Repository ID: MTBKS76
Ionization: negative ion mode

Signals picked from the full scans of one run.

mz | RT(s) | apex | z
935.582 | 4660 | 1.7e4 | -
959.604 | 4677 | 3.3e4 | 1
701.259 | 4685 | 1.7e4 | -
162.954 | 4686 | 1.4e4 | -
218.962 | 4707 | 1.6e5 | 1
704.573 | 4707 | 1.5e4 | -
679.551 | 4709 | 3.1e4 | 1
160.957 | 4709 | 2.0e4 | -
222.957 | 4714 | 1.8e4 | -
862.550 | 4720 | 3.0e5 | -
431.775 | 4720 | 1.7e4 | -
680.962 | 4739 | 1.6e4 | 1
819.533 | 4741 | 4.9e4 | 1
983.605 | 4749 | 2.3e4 | -
861.547 | 4765 | 4.7e5 | -
863.546 | 4765 | 4.3e5 | 1
430.776 | 4765 | 1.9e4 | -
337.207 | 4765 | 1.7e4 | 1
222.957 | 4765 | 1.6e4 | -
286.950 | 4770 | 1.6e4 | -
485.285 | 4772 | 3.7e4 | 1
220.960 | 4776 | 1.0e5 | -
533.391 | 4776 | 1.7e4 | -
687.581 | 4782 | 4.0e5 | 1
677.553 | 4782 | 9.0e4 | 1
343.792 | 4782 | 1.7e4 | 1
641.577 | 4789 | 3.2e4 | -
689.588 | 4791 | 5.5e4 | -
463.276 | 4793 | 1.4e4 | 1
755.571 | 4797 | 1.5e4 | -
642.580 | 4797 | 1.4e4 | -
749.556 | 4807 | 3.1e4 | -
190.929 | 4807 | 2.4e4 | -
775.556 | 4807 | 2.3e4 | 1
575.145 | 4809 | 6.3e4 | 1
531.155 | 4809 | 3.0e4 | -
364.893 | 4809 | 2.8e4 | -
721.076 | 4809 | 2.1e4 | -
366.890 | 4809 | 1.6e4 | -
659.397 | 4811 | 3.7e4 | 1
749.110 | 4813 | 3.7e4 | 1
750.559 | 4813 | 1.5e4 | 1
540.855 | 4815 | 1.6e4 | 1
218.962 | 4817 | 1.5e4 | -
500.855 | 4830 | 1.6e4 | 1
1041.644 | 4834 | 2.9e4 | 1
502.853 | 4834 | 2.9e4 | 1
590.055 | 4834 | 2.5e4 | 1
714.821 | 4834 | 2.3e4 | 1
460.915 | 4834 | 1.9e4 | 1
668.254 | 4839 | 4.1e4 | 1
710.265 | 4839 | 2.9e4 | 1
207.060 | 4839 | 2.5e4 | 1
462.912 | 4839 | 2.3e4 | 1
160.957 | 4839 | 2.1e4 | 1
728.275 | 4844 | 2.3e4 | -
719.196 | 4846 | 2.3e4 | 1
865.301 | 4852 | 1.4e4 | -
1051.293 | 4903 | 3.5e4 | -
1178.435 | 4961 | 5.4e4 | 1
1049.294 | 4961 | 4.4e4 | -
836.362 | 4961 | 1.6e4 | -
1052.296 | 4961 | 1.4e4 | -
962.502 | 5001 | 2.1e4 | -
1050.298 | 5001 | 2.0e4 | -
833.361 | 5003 | 5.2e4 | 1
160.957 | 5016 | 1.5e4 | -
668.254 | 5055 | 4.8e4 | 1
833.359 | 5057 | 1.9e5 | 1
1178.432 | 5057 | 1.2e5 | 1
1049.291 | 5057 | 1.1e5 | 1
962.500 | 5057 | 7.0e4 | 1
160.957 | 5057 | 6.3e4 | 1
719.195 | 5057 | 6.2e4 | 1
207.060 | 5057 | 6.2e4 | 1
1041.642 | 5057 | 6.0e4 | 1
728.274 | 5057 | 4.7e4 | 1
865.298 | 5057 | 4.5e4 | 1
659.396 | 5057 | 4.3e4 | 1
590.055 | 5057 | 4.2e4 | 1
502.851 | 5057 | 4.0e4 | 1
462.911 | 5057 | 3.8e4 | 1
710.265 | 5057 | 3.8e4 | 1
1099.683 | 5057 | 3.7e4 | 1
1319.650 | 5057 | 3.4e4 | 1
218.962 | 5057 | 3.2e4 | 1
460.914 | 5057 | 3.1e4 | 1
348.103 | 5057 | 2.9e4 | 1
751.221 | 5057 | 2.4e4 | 1
500.854 | 5057 | 2.3e4 | 1
629.995 | 5057 | 2.1e4 | 1
444.845 | 5057 | 2.1e4 | -
302.151 | 5057 | 1.8e4 | 1
994.526 | 5057 | 1.8e4 | 1
386.840 | 5057 | 1.7e4 | -
759.135 | 5057 | 1.6e4 | 1
318.858 | 5057 | 1.4e4 | -
649.367 | 5057 | 1.4e4 | 1
